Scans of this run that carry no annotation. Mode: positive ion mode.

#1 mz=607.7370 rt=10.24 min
ProductMz    Height
233.1697     3047
322.2024     5444
322.6904     3816
380.2300     3999
389.2373     9999
390.2339     3200
438.2685     4492
438.7765     3662
447.2770     7597
467.2935     7875
505.3154     7509
525.3239     3723
525.8374     2954
554.3560     3569
561.3402     3076
563.3613     7538
564.3571     2922
605.3726     4953
605.6268     6523
605.8788     5537
606.1354     4152

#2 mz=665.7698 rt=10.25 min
ProductMz    Height
115.0696     3344
117.0887     8261
158.9628     3310
255.1510     3706
313.1872     3672
351.2140     4130
366.2243     4033
371.2297     4589
388.2401     3835
389.2363     9999
405.2394     7079
409.2519     6362
417.2463     3803
438.7649     3869
446.2680     3803
447.2774     3769
463.2679     5805
467.2932     3769
475.2978     4228
482.2939     4196
504.3024     3540
533.3326     4982
609.7301     3769
620.3871     4196
663.4241     7148
663.9142     8427
664.0834     3737
664.1675     5932

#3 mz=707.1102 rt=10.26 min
ProductMz    Height
87.0431      452
331.1956     198
337.1918     261
347.1913     196
366.2200     218
387.2172     194
388.2252     240
395.2366     310
447.2760     428
449.2486     198
453.2654     192
477.2834     393
482.2853     206
489.2867     228
505.3146     292
511.3156     257
525.3173     200
535.3247     359
555.3389     212
555.8406     212
565.3459     244
621.3715     244
658.0807     226
658.7543     546
675.6590     230
687.7521     263
704.4194     208
707.1116     9999

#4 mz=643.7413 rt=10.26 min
ProductMz    Height
108.0819     399
115.0706     325
208.1244     274
233.1635     272
315.1722     298
331.1985     450
349.1821     247
351.2044     272
373.2288     334
375.2197     281
380.2394     293
389.2296     330
409.2485     300
419.2482     233
431.2451     240
433.2576     274
438.7658     293
447.2734     408
448.2801     353
460.7755     311
466.2895     286
488.3028     263
518.3237     452
549.3303     274
621.3818     397
622.3895     238
641.8929     307
643.7397     9999

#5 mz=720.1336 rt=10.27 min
ProductMz    Height
175.1216     4938
186.1174     4272
197.1074     5786
209.1112     4423
389.2347     7846
403.2239     4938
409.2470     4970
432.2503     9999
438.2677     7729
447.2718     5361
461.2744     7577
467.2895     4665
497.2975     5180
505.3128     5092
506.3122     5361
519.3038     6967
548.3311     6332
577.3465     8271
579.3624     4455
609.3556     5302
667.3942     4636
673.0826     5122
675.3972     6088
679.4274     6850
716.4434     5849
716.7833     7304
717.1130     6152
717.7842     4726

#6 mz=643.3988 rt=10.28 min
ProductMz    Height
108.0822     270
117.0843     230
157.1125     210
175.1220     307
176.1214     193
197.1047     168
317.1681     182
373.2219     179
373.7241     177
375.2839     163
389.2314     311
402.7308     318
409.2425     173
431.2549     162
438.2671     160
447.2638     406
460.2719     361
487.2911     191
491.2913     345
505.3075     176
525.3276     165
621.3854     216
643.3982     9999

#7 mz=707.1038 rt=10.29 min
ProductMz    Height
99.0751      209
117.0843     171
133.0793     132
313.1791     206
375.2152     213
380.2226     197
381.2182     130
381.7168     184
388.2205     185
389.2296     177
400.7420     144
409.2445     166
416.2367     139
439.2511     226
446.2539     138
447.2599     208
467.2872     250
468.2786     140
475.2647     213
482.2890     138
504.7970     165
555.3346     133
569.3364     132
584.3557     170
658.7408     228
664.8978     142
681.3970     250
707.1024     9999

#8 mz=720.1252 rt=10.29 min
ProductMz    Height
117.0858     6918
175.1270     5366
273.1639     6157
319.1537     6645
331.1910     4726
351.2004     5336
389.2283     9208
402.2318     4665
403.2289     7441
409.2433     5912
432.7435     5180
447.2671     9999
460.2741     5122
461.2612     5302
461.7663     6127
490.2804     5395
490.7821     5395
491.2878     5029
519.3057     4755
551.3098     4938
563.3503     5854
577.3408     7406
609.3445     5302
621.3803     7133
679.4241     6371
716.4316     6249
716.7558     7499
717.1054     9115

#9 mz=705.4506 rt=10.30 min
ProductMz    Height
157.1155     2934
351.1997     3349
361.1955     4816
388.2249     3073
389.2257     9999
410.2297     3554
424.2484     3278
438.2548     3210
447.2691     5229
449.2501     5825
460.7724     3371
468.2734     5253
482.2889     3440
526.3115     3852
526.8152     2890
540.3404     3142
547.3306     2822
563.3433     4336
622.3744     3005
637.3860     4311
658.0775     5781
658.4025     5483
658.7493     6122
664.1455     3601
701.7526     6718
702.1013     2844
702.4272     2822
702.7668     3991

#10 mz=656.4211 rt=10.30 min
ProductMz    Height
117.0877     4067
157.1122     3567
158.9554     3632
337.6886     3999
361.1954     3266
373.7220     3933
375.2071     4133
380.2217     4399
389.2329     9999
408.2250     3798
420.2476     3432
424.2462     4865
429.2579     3332
433.2539     4433
447.2639     6401
467.2729     3232
477.2740     6435
511.8119     3999
563.3388     3232
593.3672     6132
598.3620     4033
608.3666     3532
609.3598     4233
652.8994     5966
653.1422     3933
653.3875     8998
653.6381     6601
653.9002     3798

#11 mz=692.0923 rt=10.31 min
ProductMz    Height
115.0694     239
117.0838     227
175.1240     353
233.1584     229
315.1746     220
405.2174     252
424.2473     269
430.2454     248
431.2568     424
431.7477     271
433.2498     233
446.2487     269
460.2647     250
475.7876     359
504.2864     239
504.2924     283
511.2983     246
533.3081     258
540.3245     237
563.3386     466
621.3834     275
622.3911     250
643.3981     254
644.0661     512
650.3665     225
665.3963     225
679.4170     237
692.0894     9999

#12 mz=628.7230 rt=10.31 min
ProductMz    Height
87.0411      233
157.1118     297
175.1250     278
186.1131     322
255.1445     258
313.1805     307
322.1919     345
331.1913     228
351.2146     226
351.7000     369
371.2123     260
380.2197     285
380.7317     285
389.2283     641
409.2376     282
438.2599     394
447.2611     478
448.2630     332
467.2836     401
467.7795     287
487.3120     233
505.3116     619
516.8137     270
525.8149     260
563.3486     406
621.3812     473
628.7206     9999

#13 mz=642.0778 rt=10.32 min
ProductMz    Height
117.0834     6541
371.2210     5164
375.2112     8730
380.2260     6094
389.2273     6837
409.2418     8655
409.7383     5352
431.2532     9999
433.2563     4981
438.2635     8026
447.2668     8246
460.7766     4981
491.2911     7805
496.3002     4868
505.3018     6724
549.3229     7058
563.3450     5869
621.3849     7875
638.3818     6353
638.8876     6686
639.3724     5982
640.3652     6428

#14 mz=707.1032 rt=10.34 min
ProductMz    Height
115.0677     145
117.0848     179
133.0792     122
175.1245     185
177.1041     157
330.1808     108
331.1945     186
333.1659     186
380.2225     203
389.2260     215
391.2050     202
409.2353     127
409.7429     129
410.2313     251
429.2595     104
439.2473     251
447.2665     344
468.7720     114
497.2907     147
505.3034     137
563.3415     137
564.3487     108
593.3526     122
621.3877     191
679.4224     134
681.4116     131
707.1027     9999

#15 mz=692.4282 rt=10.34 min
ProductMz    Height
99.0772      244
117.0848     192
175.1230     209
186.1161     127
190.8897     221
347.1844     166
373.2225     124
389.2260     199
402.2305     207
405.2292     142
409.2387     163
438.2671     180
446.2609     127
447.2686     230
453.2666     149
467.2761     143
475.2801     143
504.3021     157
505.3019     311
549.3297     181
562.3405     133
563.3471     203
621.3802     164
643.7375     141
644.0667     127
653.1505     135
679.4244     179
692.4278     9999

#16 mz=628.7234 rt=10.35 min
ProductMz    Height
87.0383      174
117.0842     249
158.9561     171
175.1231     172
186.1112     143
255.1444     144
284.7968     129
351.2014     219
371.2242     168
380.2219     175
389.2262     335
409.2469     125
438.2621     247
447.2689     429
448.2703     268
467.2849     169
496.3058     197
496.8040     170
505.3055     334
563.3430     233
621.3854     190
622.3890     207
628.7247     9999

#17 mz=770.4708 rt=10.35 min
ProductMz    Height
157.1193     381
186.1115     381
190.8969     353
373.1989     319
374.7115     325
381.2256     387
402.2385     534
433.2484     269
435.2312     309
461.2631     387
463.2648     350
483.2661     341
519.3034     397
533.3143     309
562.0240     328
577.3350     384
590.3560     316
619.3745     415
621.8619     287
644.3394     331
692.7606     319
695.4192     278
716.4577     375
721.4448     665
721.7806     497
722.1068     287
722.4402     391
770.4715     9999

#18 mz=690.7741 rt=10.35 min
ProductMz    Height
331.1908     6049
347.1871     6313
359.1974     6025
380.2217     4841
380.7310     5244
387.2143     4926
388.2187     5185
389.2248     7607
402.2343     5937
409.2426     5737
417.7434     9076
446.2661     6943
447.2675     9970
463.2602     5678
467.2776     4870
475.2750     6484
482.2982     7782
503.2864     4523
504.2986     5878
505.3038     5908
521.3051     5131
563.3458     4638
621.3813     6513
637.3824     4782
643.3973     9999
643.7308     8730
644.0560     8964
679.4187     4582

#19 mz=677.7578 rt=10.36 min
ProductMz    Height
87.0408      240
157.0968     278
177.0971     234
186.1157     414
195.1393     244
233.1666     318
361.2070     293
366.2129     244
386.2321     242
389.2342     335
395.2303     274
409.2451     236
438.2657     250
447.2711     624
448.2767     234
496.7958     274
505.3143     374
511.3052     238
554.3378     236
563.3505     287
621.3796     359
629.7332     346
651.3922     267
652.4054     270
674.9009     291
675.3978     312
675.6386     361
677.7570     9999

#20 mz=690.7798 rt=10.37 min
ProductMz    Height
117.0852     5341
175.1245     5839
347.1905     5317
379.2150     4685
380.2274     5341
388.2221     8315
389.2312     7367
409.2498     7133
417.2415     7919
417.7426     5419
419.2432     7343
438.2615     7367
446.2647     9999
447.2724     8290
463.2672     4921
467.2869     6000
475.2761     7787
475.7872     5737
505.3074     7631
533.3226     7392
562.3349     5395
563.3438     4816
579.3439     5473
637.3824     7001
643.7354     4763
679.4269     8686
680.4276     5839
687.7694     4841

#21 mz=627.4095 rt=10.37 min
ProductMz    Height
87.0437      2272
117.0877     3200
175.1229     3984
186.1085     2256
313.1857     3745
342.2039     2575
371.2225     2688
380.2260     5136
389.2329     7489
409.2450     3903
409.7480     3120
437.7620     2639
438.2630     2768
438.7627     2447
447.2704     9999
448.2729     3359
467.2795     2751
487.2968     3471
496.3054     4016
496.8029     3359
505.3117     7118
563.3459     3215
583.3555     3808
621.3857     4160

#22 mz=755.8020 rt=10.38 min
ProductMz    Height
115.0744     206
216.9154     217
259.1396     258
388.2232     223
439.2489     234
453.2740     215
467.2716     312
475.2753     245
497.7957     360
503.2941     210
504.2953     249
504.8120     241
522.2993     204
533.3232     384
540.3179     427
547.8389     204
548.3206     206
570.3245     243
605.3552     256
651.3889     341
692.4190     213
701.4148     219
706.7780     395
707.1069     505
707.4373     876
707.7779     202
711.6679     338
755.8017     9999

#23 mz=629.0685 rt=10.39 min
ProductMz    Height
117.0865     110
233.1637     171
255.1431     120
313.1879     240
331.1932     164
351.2084     117
380.2341     115
380.7323     107
389.2341     320
409.2470     199
438.2699     218
438.7664     126
447.2771     378
448.2715     111
467.2922     182
496.3124     171
505.3102     342
506.3124     109
526.3364     112
554.3368     135
563.3527     232
621.3926     186
629.0685     9999

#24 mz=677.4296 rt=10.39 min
ProductMz    Height
117.0866     168
157.1156     131
233.1633     260
328.1968     131
361.2055     172
366.2189     135
389.2364     334
409.7500     173
419.2443     191
424.2509     143
438.2647     167
447.2733     301
453.2728     211
453.7707     173
466.2758     147
477.2885     160
482.2958     138
491.3003     141
505.3185     181
511.3184     234
540.8277     157
553.8254     137
563.3512     200
629.0594     189
629.4002     195
651.4009     183
675.1605     133
677.4297     9999

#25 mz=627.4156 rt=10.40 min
ProductMz    Height
117.0869     7182
157.0973     3535
175.1245     4426
186.1204     3806
273.1569     2854
313.1864     5883
331.1962     4331
351.2195     3689
371.2213     3183
380.7298     3457
389.2377     6679
390.2410     2912
409.2466     7280
409.7476     4057
438.2674     4777
438.7683     4350
447.2777     5981
449.2719     2893
467.2903     3069
496.3143     2951
505.3158     5185
506.3171     3125
563.3511     3552
621.3909     9999

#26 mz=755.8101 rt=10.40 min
ProductMz    Height
117.0899     189
233.1714     193
338.1838     193
389.2464     279
395.2315     279
396.2454     212
409.2578     253
433.2564     217
438.2686     232
454.7576     187
497.2963     202
497.8155     214
505.3195     239
507.2962     177
512.3171     195
653.3787     177
692.1121     202
695.4166     242
706.7685     274
707.1155     370
707.4380     285
707.7837     265
711.4423     375
712.1725     258
722.4348     203
736.4490     182
737.4795     239
755.8088     9999

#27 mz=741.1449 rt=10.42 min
ProductMz    Height
115.0728     201
157.1169     251
175.1358     215
333.1739     175
366.2250     226
377.2007     208
409.7604     213
419.2480     259
424.2643     199
439.2588     227
461.2879     192
511.3246     212
535.3344     194
555.3687     182
562.3487     194
563.3691     226
677.4351     284
692.1187     418
692.4442     467
692.7803     388
693.1147     293
700.4483     229
700.6910     362
700.9416     319
701.1794     212
725.4456     198
735.5469     236
741.1458     9999

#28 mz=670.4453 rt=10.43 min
ProductMz    Height
117.0883     5082
157.1153     4697
175.1310     5493
255.1544     4753
361.2043     5410
371.2259     5385
375.2292     5961
380.2338     4394
389.2382     6401
395.2435     9999
409.2555     4121
419.2512     7114
424.2606     6401
431.2716     4614
431.7621     4148
433.2668     4065
438.2712     4587
447.2800     6869
453.2774     5219
453.7945     4807
460.2772     5551
482.2991     5082
489.3120     4504
496.3080     5273
511.3189     6044
593.3685     5136
667.3918     3984
668.3871     4340

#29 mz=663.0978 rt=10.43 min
ProductMz    Height
108.0824     406
117.0888     540
158.9597     565
175.1270     456
255.0530     421
351.2136     569
375.2261     406
380.2331     421
410.2636     495
433.2699     693
438.7764     520
447.2790     490
460.2872     931
488.3073     525
496.3076     500
505.3190     609
525.3457     421
549.3416     669
550.3393     456
607.3835     871
654.7299     480
661.4349     485
663.0986     9999

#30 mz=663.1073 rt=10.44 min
ProductMz    Height
108.0842     485
158.9626     341
175.1312     248
186.1199     392
273.1555     271
317.1884     276
346.2354     273
375.2268     592
376.2069     240
387.2263     316
393.7766     285
402.2594     273
402.7557     301
409.2570     420
429.2786     355
438.2799     561
447.2929     313
448.2928     355
505.3277     262
554.3514     324
563.3631     254
621.4101     248
663.1074     9999

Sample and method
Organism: Mus musculus
Mass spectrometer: maXis
Treatment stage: Treatment
Treatment: 2FL in drinking water
Time: day of treatment: d1
Material: feces
Method: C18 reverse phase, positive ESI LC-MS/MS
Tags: Metabolomics
